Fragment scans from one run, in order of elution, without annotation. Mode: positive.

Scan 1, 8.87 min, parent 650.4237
[650.4227,100]
[647.4204,1]
[648.4337,1]
[647.4691,1]
[89.0588,1]
[133.0850,1]

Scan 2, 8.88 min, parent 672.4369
[672.4356,100]
[133.0836,1]
[177.1117,1]
[89.0579,1]
[669.4575,1]
[669.4128,1]

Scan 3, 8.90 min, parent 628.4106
[628.4099,100]
[133.0851,1]
[625.4105,1]
[177.1108,1]
[89.0591,1]

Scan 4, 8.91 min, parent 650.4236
[650.4227,100]
[647.4659,4]
[648.4248,2]
[648.4637,2]
[133.0840,1]
[612.4185,1]
[89.0589,1]

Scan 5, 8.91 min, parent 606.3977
[606.3967,100]
[603.4381,2]
[89.0595,1]
[133.0853,1]
[604.4395,1]
[604.3897,1]
[177.1085,1]

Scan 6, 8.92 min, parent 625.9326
[623.0327,100]
[623.4140,26]
[622.0305,25]
[624.0388,17]
[624.3848,14]
[541.0086,12]
[133.0836,11]
[177.1106,10]
[144.0772,8]
[89.0587,8]
[140.0673,7]
[622.4126,7]
[166.0898,4]
[613.3476,4]
[477.9849,4]
[377.2191,4]
[393.9821,4]
[188.1014,3]
[540.0024,3]
[559.0271,3]
[297.0871,3]
[225.1111,3]

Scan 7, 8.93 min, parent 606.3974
[606.3964,100]
[603.4417,2]
[603.3891,2]
[604.4449,1]
[133.0842,1]
[89.0591,1]
[604.3901,1]

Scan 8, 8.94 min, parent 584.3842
[584.3832,100]
[581.3966,2]
[133.0842,2]
[89.0584,1]
[582.4045,1]
[177.1111,1]
[140.0668,1]
[102.0662,1]

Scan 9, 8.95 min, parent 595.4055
[593.4025,100]
[595.4122,71]
[592.3859,34]
[313.2069,24]
[140.0674,23]
[562.8681,20]
[133.0861,16]
[470.2677,16]
[591.8765,16]
[377.2197,16]
[89.0582,14]
[562.3714,14]
[331.2147,14]
[333.1906,12]
[301.2091,10]
[592.8702,8]
[289.1610,8]
[221.1360,8]
[378.2252,7]
[421.2484,7]
[593.5378,7]
[337.1604,7]

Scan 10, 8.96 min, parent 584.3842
[584.3835,100]
[581.3984,2]
[133.0849,1]
[89.0591,1]
[582.4023,1]
[177.1113,1]

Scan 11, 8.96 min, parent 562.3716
[562.3698,100]
[310.3100,2]
[559.4202,2]
[133.0856,2]
[282.2797,2]
[559.3663,1]
[560.4186,1]
[89.0590,1]
[177.1121,1]

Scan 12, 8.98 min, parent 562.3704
[562.3696,100]
[559.4149,1]
[282.2788,1]
[310.3102,1]
[559.1331,1]
[560.1313,1]
[560.4227,1]
[89.0580,1]
[133.0847,1]
[177.1125,1]
[283.2835,1]
[281.2916,1]

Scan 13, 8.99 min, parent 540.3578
[540.3564,100]
[133.0847,1]
[537.3744,1]
[89.0588,1]
[356.0663,1]
[537.3403,1]
[177.1134,1]

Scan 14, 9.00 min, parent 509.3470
[509.3468,100]
[507.3304,26]
[506.3538,7]
[201.1606,4]
[183.1157,4]
[507.2803,4]
[215.1788,4]
[463.3315,3]
[506.3966,3]
[149.0552,3]
[161.1340,3]
[123.0383,3]
[140.1097,3]
[109.1015,3]
[309.1652,2]
[377.2139,2]
[197.0791,2]
[135.1140,2]
[187.1443,2]
[383.3170,2]

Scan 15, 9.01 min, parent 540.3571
[540.3570,100]
[355.0712,1]
[133.0860,1]
[537.3787,1]
[225.0437,1]
[223.0630,1]
[285.0097,1]
[537.3361,1]
[89.0602,1]
[142.0255,1]

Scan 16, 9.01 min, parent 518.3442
[518.3431,100]
[516.4010,2]
[515.3905,1]
[133.0842,1]
[89.0593,1]
[177.1096,1]
[299.0664,1]

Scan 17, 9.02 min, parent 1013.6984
[1013.6993,100]
[1011.6401,4]
[1010.6381,3]
[1009.6720,2]
[1011.5607,2]
[227.1275,1]
[133.1010,1]
[1010.7000,1]
[165.0931,1]
[1010.5512,1]

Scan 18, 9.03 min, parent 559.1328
[559.1342,100]
[557.3862,12]
[313.2729,7]
[233.1138,5]
[285.0070,5]
[263.1599,4]
[411.3647,4]
[357.0669,4]
[347.2541,4]
[556.3701,4]
[261.1461,4]
[557.2976,4]
[556.6895,4]
[301.0621,4]
[556.3383,3]
[501.2981,3]
[496.3267,3]
[225.0588,3]
[121.0996,3]
[249.1120,3]
[291.1936,3]
[126.0914,3]

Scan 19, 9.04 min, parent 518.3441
[518.3438,100]
[515.3858,2]
[209.0784,2]
[515.3403,2]
[133.0859,1]
[516.3433,1]
[163.0723,1]
[89.0602,1]
[109.1001,1]
[123.0401,1]
[95.0845,1]
[253.1421,1]
[457.3321,1]
[333.1886,1]
[207.0982,1]

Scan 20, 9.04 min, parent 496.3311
[496.3299,100]
[493.3475,4]
[494.3450,3]
[133.0862,3]
[494.5622,2]
[137.0589,2]
[89.0579,1]
[165.0874,1]
[179.1040,1]
[221.1392,1]
[125.0945,1]
[309.1300,1]
[237.1096,1]
[195.1042,1]
[251.1260,1]
[123.0461,1]
[181.0774,1]
[437.2137,1]
[179.1424,1]
[159.1165,1]
[201.0833,1]
[493.2362,1]

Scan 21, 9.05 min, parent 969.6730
[969.6725,100]
[967.5800,3]
[966.5872,1]
[966.6359,1]
[965.5698,1]
[587.5498,1]
[588.5401,1]
[521.3447,1]
[546.3576,1]
[421.2222,1]

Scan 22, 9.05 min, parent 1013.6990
[1013.6998,100]
[1009.7095,6]
[1011.5931,5]
[1010.7045,5]
[1011.6550,5]
[421.2961,4]
[1010.6228,3]
[588.5481,3]
[140.0680,2]
[1009.5640,2]
[422.2985,2]
[207.1364,1]
[587.5280,1]
[611.4436,1]
[189.1115,1]
[275.2004,1]
[925.6412,1]
[530.2342,1]
[195.0999,1]
[559.3974,1]
[435.3095,1]

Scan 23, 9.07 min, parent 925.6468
[925.6461,100]
[923.5989,4]
[923.5425,3]
[523.3549,3]
[922.5803,2]
[524.3625,2]
[921.5756,1]
[197.0768,1]
[295.1517,1]
[587.5497,1]
[922.4589,1]
[171.1004,1]

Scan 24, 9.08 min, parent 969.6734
[969.6721,100]
[967.5952,6]
[966.5823,4]
[523.3700,2]
[965.6165,2]
[587.5493,2]
[439.3324,1]
[293.1733,1]
[177.1106,1]
[227.1259,1]
[485.2381,1]
[524.3671,1]
[543.3326,1]
[296.1622,1]
[223.0968,1]
[333.2013,1]
[507.3765,1]
[197.0739,1]
[633.3180,1]
[176.0774,1]
[140.0696,1]
[485.2880,1]

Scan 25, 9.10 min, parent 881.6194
[881.6191,100]
[879.5551,6]
[878.5920,3]
[488.3344,1]
[523.3640,1]
[339.2191,1]
[879.4769,1]
[357.2828,1]
[466.3333,1]
[489.3371,1]
[535.3663,1]
[237.1126,1]
[140.0665,1]
[381.2406,1]
[485.3628,1]
[861.5239,1]
[167.1036,1]

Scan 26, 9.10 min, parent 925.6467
[925.6461,100]
[923.5714,6]
[523.3563,3]
[922.6035,3]
[922.5585,2]
[921.5790,2]
[921.6372,1]
[191.1034,1]
[427.2360,1]
[922.0228,1]
[559.4324,1]
[545.3464,1]
[467.2112,1]
[922.4093,1]
[479.3298,1]
[521.3416,1]

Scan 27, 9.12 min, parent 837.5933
[837.5941,100]
[835.5359,5]
[834.5323,3]
[834.4592,1]
[149.0973,1]
[523.3600,1]
[677.4655,1]
[833.5358,1]
[327.2274,1]
[309.1986,1]
[323.1515,1]
[521.3427,1]
[545.3499,1]
[579.2863,1]
[167.1044,1]
[493.3524,1]
[339.1401,1]
[213.1141,1]

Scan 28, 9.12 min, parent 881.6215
[881.6204,100]
[879.5618,7]
[878.5865,2]
[523.3657,2]
[877.5729,1]
[545.3456,1]
[193.1218,1]
[383.1719,1]
[255.1122,1]
[466.3329,1]
[227.1224,1]
[877.5098,1]
[524.3536,1]
[534.3774,1]
[127.1098,1]
[406.3256,1]
[521.3463,1]
[531.2928,1]
[583.3213,1]

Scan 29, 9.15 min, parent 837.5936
[837.5944,100]
[835.5325,10]
[834.5429,5]
[545.3509,2]
[833.5470,2]
[523.3624,2]
[817.4973,1]
[125.0952,1]
[275.1580,1]
[177.0849,1]
[483.3503,1]
[677.4335,1]
[137.0592,1]
[95.0846,1]
[111.0766,1]
[379.1846,1]
[299.1525,1]
[321.1305,1]
[537.3798,1]

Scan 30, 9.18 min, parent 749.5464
[749.5410,100]
[357.2787,32]
[358.2822,12]
[747.4680,11]
[747.5082,10]
[746.4807,5]
[125.0946,2]
[305.1703,2]
[195.1352,2]
[293.1307,2]
[339.2744,1]
[243.2087,1]
[177.0949,1]
[237.1093,1]
[449.3122,1]
[163.1462,1]
[261.1895,1]
[215.1800,1]
[147.1126,1]
[281.1248,1]
[549.3708,1]
[359.2857,1]

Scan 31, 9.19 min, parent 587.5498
[587.5505,100]
[585.3727,10]
[385.3098,6]
[107.0856,3]
[584.3870,3]
[584.8767,3]
[233.1153,3]
[261.1421,3]
[321.2388,3]
[573.4033,3]
[201.1596,2]
[584.4696,2]
[427.3556,2]
[125.0950,2]
[386.3254,2]
[95.0841,2]
[179.1033,2]
[127.0747,2]
[311.1440,2]
[247.0934,2]
[471.2342,2]
[560.3814,2]

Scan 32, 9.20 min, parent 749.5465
[749.5392,100]
[357.2776,33]
[747.4622,21]
[746.5158,9]
[358.2856,5]
[123.0384,3]
[703.4882,3]
[451.2305,3]
[147.1192,3]
[151.0779,3]
[225.1068,3]
[227.1207,3]
[689.4928,3]
[275.1991,2]
[419.2586,2]
[747.8030,2]
[339.2701,2]
[349.2050,2]
[221.0784,2]
[547.3588,2]
[310.1352,2]

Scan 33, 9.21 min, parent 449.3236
[449.3243,100]
[447.2990,9]

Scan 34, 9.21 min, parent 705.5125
[705.5139,100]
[703.4740,22]
[702.4384,5]
[401.2310,3]
[702.4905,3]
[195.0989,3]
[689.4567,2]
[184.0707,2]
[165.0872,2]
[520.3715,2]
[135.0763,2]
[505.3517,2]
[227.1234,2]
[507.3734,2]
[209.1178,2]
[124.0838,2]
[211.0947,2]
[651.4562,2]
[201.1631,2]
[397.1986,2]

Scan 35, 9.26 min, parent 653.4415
[653.4422,100]
[651.4470,16]
[211.0938,10]
[650.4363,9]
[465.3372,6]
[466.3371,4]
[609.4543,4]
[619.4312,4]
[610.4530,3]
[363.1823,3]
[649.4330,2]
[123.0778,2]
[426.3432,2]
[650.4932,2]
[181.0828,2]
[153.0883,2]
[173.1323,2]
[212.0972,2]
[323.1469,2]
[362.1755,2]
[139.0728,2]
[121.0991,2]

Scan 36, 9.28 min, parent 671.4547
[671.4505,100]
[669.4337,16]
[483.3427,11]
[668.4561,8]
[211.0909,7]
[668.4135,7]
[283.2649,4]
[309.1299,4]
[125.0948,4]
[163.0551,4]
[351.1813,3]
[119.0856,3]
[179.1092,3]
[141.0920,3]
[467.3363,3]
[163.1139,3]
[299.0538,3]
[177.1299,3]
[215.1822,3]
[313.2851,3]

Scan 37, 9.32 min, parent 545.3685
[545.3651,100]
[543.3898,15]
[123.0799,5]
[475.3189,5]
[542.3751,4]
[151.0741,4]
[209.0755,4]
[183.0633,4]

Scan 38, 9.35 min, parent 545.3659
[545.3680,100]
[543.3418,9]
[142.9355,7]
[524.3365,5]
[543.4117,5]
[135.1137,5]
[341.2770,5]
[151.1479,5]

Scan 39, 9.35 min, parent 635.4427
[635.4446,100]
[633.4353,63]
[311.2927,12]
[632.4362,12]
[447.3299,11]
[283.2610,9]
[181.0839,7]
[109.0650,5]
[321.1360,5]
[303.1598,5]
[517.3917,4]
[193.1199,4]
[295.1540,4]
[197.0779,4]
[379.2058,4]

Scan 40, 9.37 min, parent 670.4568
[670.4553,100]
[667.4494,34]
[311.2920,18]
[312.3013,16]
[668.4494,12]
[526.5176,11]
[237.1100,9]
[667.3730,8]
[421.3439,7]
[667.6499,7]
[109.1022,7]
[125.0942,6]
[161.1297,6]
[181.0843,6]
[163.0736,6]
[155.1037,5]
[186.1170,5]

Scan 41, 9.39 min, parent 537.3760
[537.3777,100]
[535.3622,39]
[534.3836,11]
[282.2839,9]
[209.0764,7]
[223.0935,6]
[183.0585,5]
[211.0865,4]
[200.9486,4]
[283.2584,4]
[239.0907,4]
[519.3657,4]

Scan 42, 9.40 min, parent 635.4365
[635.4370,100]
[633.4307,72]
[447.3262,45]
[448.3280,24]
[311.2955,18]
[283.2644,17]
[632.4315,12]
[633.9210,7]
[519.3608,6]
[197.0768,5]
[155.1053,4]
[184.8927,4]
[573.4296,4]

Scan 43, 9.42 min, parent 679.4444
[679.4431,100]
[677.4578,36]
[491.3364,12]
[423.1974,11]
[676.4780,9]
[505.3490,7]
[211.0968,6]
[209.0784,5]
[227.1296,5]
[123.0430,4]
[676.3799,4]
[181.0807,3]
[197.0820,3]
[345.1411,3]
[659.4696,3]
[483.3680,3]
[307.1176,3]

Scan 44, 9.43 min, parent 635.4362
[635.4362,100]
[633.4371,56]
[447.3250,38]
[311.2979,18]
[283.2607,17]
[632.4217,14]
[448.3221,8]
[633.9275,7]
[235.1269,7]
[449.3301,6]
[617.4420,6]
[349.1696,6]
[492.4723,6]
[632.4799,6]
[123.0409,5]
[347.2292,5]
[633.3170,5]
[429.3711,5]
[181.0809,5]
[633.1385,5]
[179.0664,5]
[359.2069,5]

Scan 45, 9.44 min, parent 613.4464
[425.3430,100]
[426.3437,38]
[613.4423,22]
[283.2621,19]
[611.4305,12]
[611.3937,12]
[284.2672,12]
[610.4371,12]
[317.1721,11]
[611.3364,9]
[407.3250,9]
[610.5900,8]
[427.3524,8]
[209.0819,8]
[135.0802,6]
[123.0415,6]
[315.1497,6]
[277.1406,6]
[297.2180,5]
[291.1591,5]
[83.0852,5]
[115.0734,5]

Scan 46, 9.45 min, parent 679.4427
[679.4436,100]
[677.4530,60]
[676.4509,18]
[505.3508,13]
[423.1973,12]
[211.0925,7]
[491.3272,5]
[303.1624,5]
[481.3378,5]
[123.0812,5]
[506.3542,5]
[225.1120,5]
[163.0757,5]
[387.2488,5]
[185.0790,4]
[137.0830,4]
[265.1357,4]

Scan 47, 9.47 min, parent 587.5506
[587.5497,100]
[299.1386,82]
[300.1424,18]
[301.1537,17]
[387.2471,10]
[109.1010,4]
[585.4236,4]
[585.3749,3]
[425.3479,2]
[257.1265,2]
[302.1605,2]
[239.1215,2]
[107.0847,2]
[197.0775,2]
[175.1479,2]
[273.1528,2]
[155.1393,2]

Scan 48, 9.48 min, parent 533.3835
[533.3846,100]
[531.3687,24]
[249.1081,7]
[123.0386,5]
[530.3760,5]
[407.3152,5]
[179.0710,4]
[387.2480,4]
[135.1158,4]

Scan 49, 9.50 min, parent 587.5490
[299.1384,100]
[587.5502,58]
[301.1541,30]
[300.1425,17]
[302.1583,6]
[387.2462,5]
[271.1416,4]
[585.4110,3]
[184.8880,3]

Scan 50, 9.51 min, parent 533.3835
[533.3829,100]
[531.3668,22]
[531.4442,8]
[473.3655,6]
[123.0403,4]
[282.2796,4]
[211.0912,4]
[165.0499,3]
[221.1159,3]
[530.3503,3]
[229.1942,3]
[349.2702,3]
[109.1013,3]
[225.1067,3]
[407.3094,3]

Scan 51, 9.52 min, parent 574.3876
[574.3885,100]
[571.4163,12]
[387.2451,8]
[181.0828,7]
[233.1101,7]
[321.1707,6]
[237.1097,6]
[123.0403,6]
[572.3962,5]
[572.4924,5]
[147.1162,5]
[557.4636,4]
[515.4041,4]
[572.3526,4]
[363.2868,4]
[461.3586,4]
[235.1309,3]
[241.1028,3]
[389.3415,3]
[151.1103,3]
[109.0999,3]
[463.3704,3]

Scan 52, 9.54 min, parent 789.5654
[789.5652,100]
[787.5298,6]
[397.2720,3]
[415.2861,3]
[787.4457,3]
[786.5298,2]
[786.4869,2]
[140.0683,2]
[416.2840,1]
[433.2906,1]
[197.0750,1]
[398.2802,1]
[347.1413,1]
[207.0973,1]
[633.4342,1]
[195.0993,1]
[545.3362,1]
[121.1022,1]
[221.0736,1]
[365.1942,1]
[123.0408,1]
[480.3715,1]

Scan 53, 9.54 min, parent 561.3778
[561.3778,100]
[282.2787,51]
[310.3130,36]
[559.4002,31]
[263.1605,23]
[559.5201,18]
[140.0680,14]
[299.3033,12]
[559.1340,10]
[225.1072,9]
[197.0761,8]
[281.2976,7]
[309.3260,7]
[123.0389,6]
[209.0770,6]
[323.2555,5]
[165.0891,5]
[547.3815,5]
[233.1103,5]
[327.3419,5]
[303.1550,5]
[305.1310,5]

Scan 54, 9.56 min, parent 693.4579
[693.4573,100]
[691.4518,32]
[690.4664,18]
[505.3495,16]
[437.2196,9]
[211.0943,8]
[506.3542,4]
[249.1090,3]
[209.0792,3]
[140.0676,3]
[227.1292,3]
[357.2809,2]
[438.2180,2]
[125.0953,2]
[329.2417,2]
[269.1330,2]
[197.0770,2]
[225.1088,2]
[271.1140,1]
[255.1204,1]
[435.2118,1]
[447.3427,1]

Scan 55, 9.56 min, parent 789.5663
[789.5656,100]
[787.5242,8]
[415.2802,4]
[786.5099,3]
[397.2714,3]
[140.0663,3]
[416.2857,1]
[405.2916,1]
[673.4335,1]
[123.0407,1]
[435.3080,1]
[249.1838,1]
[649.4113,1]
[181.0851,1]
[237.1081,1]
[133.0981,1]
[675.4775,1]
[787.4130,1]
[247.1292,1]
[184.8896,1]
[786.6135,1]
[434.3009,1]

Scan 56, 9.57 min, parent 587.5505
[587.5507,100]
[333.1697,7]
[585.4178,6]
[299.1372,6]
[449.3260,4]
[301.1574,3]
[227.1280,3]
[195.0979,2]
[450.3255,2]
[165.0885,2]
[261.1433,2]
[255.1240,2]
[334.1703,2]
[585.2643,2]
[311.1520,2]
[145.0996,2]
[585.3091,1]
[341.3186,1]
[177.0882,1]
[181.0887,1]
[223.0970,1]
[171.0387,1]

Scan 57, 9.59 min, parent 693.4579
[693.4565,100]
[691.4871,66]
[690.4663,63]
[505.3485,13]
[437.2189,13]
[634.1506,11]
[435.2321,11]
[357.2756,10]
[311.2943,8]
[633.1575,8]
[211.0881,7]
[550.5236,7]
[673.4692,7]
[633.4643,6]
[267.1217,6]
[265.1454,6]
[123.0399,6]
[691.3391,6]
[464.3423,6]

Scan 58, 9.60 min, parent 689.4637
[689.4629,100]
[687.4545,38]
[686.4449,24]
[449.3259,15]
[505.3501,9]
[633.1544,8]
[686.5131,8]
[671.4984,8]
[193.0830,7]
[267.1228,7]
[249.1104,7]
[265.0941,7]
[573.3667,7]
[389.2330,6]
[381.1850,6]
[550.5193,6]
[225.1090,6]
[433.2350,5]
[687.3418,5]
[574.3751,5]
[123.0415,5]
[181.0842,5]

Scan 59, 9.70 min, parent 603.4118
[603.4097,100]
[601.4279,9]
[489.3349,3]
[600.4421,3]
[581.3754,3]
[213.1623,3]
[533.3748,2]
[321.1653,2]
[373.2438,2]
[157.1022,2]
[574.3892,2]
[317.1700,2]

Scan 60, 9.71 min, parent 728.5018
[728.5021,100]
[299.2550,6]
[685.4454,5]
[725.4944,5]
[726.1691,4]
[726.4841,4]
[414.3069,4]
[197.1175,3]
[726.5366,3]
[599.4370,3]
[184.8877,3]
[123.0385,3]
[726.4385,3]
[209.0743,3]
[251.1212,3]
[725.8245,2]
[285.2392,2]
[505.3368,2]

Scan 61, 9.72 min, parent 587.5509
[587.5496,100]
[301.1528,7]
[585.4090,7]
[184.8904,4]
[333.1680,4]
[302.1578,4]
[255.1706,3]
[585.3775,3]
[427.3471,3]
[377.3030,3]
[204.9133,2]
[527.3759,2]
[526.3049,2]
[311.1578,2]
[197.0755,2]

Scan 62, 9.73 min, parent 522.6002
[522.5984,100]
[519.3691,25]
[520.3665,23]
[265.1374,6]
[209.0768,6]
[125.0936,4]
[211.0928,3]
[465.2527,3]

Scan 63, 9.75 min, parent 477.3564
[477.3560,100]
[462.4132,8]
[475.4055,3]
[184.8863,2]
[463.4081,2]
[475.3142,2]
[95.0843,2]
[237.1137,2]
[181.0819,2]
[153.0885,1]
[117.0674,1]

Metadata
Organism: Homo sapiens
Acquired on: maXis
Study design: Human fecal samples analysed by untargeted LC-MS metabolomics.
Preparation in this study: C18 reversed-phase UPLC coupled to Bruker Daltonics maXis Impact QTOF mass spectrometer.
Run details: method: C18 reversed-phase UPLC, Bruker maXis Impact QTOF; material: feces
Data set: ONR - Human- QTOF
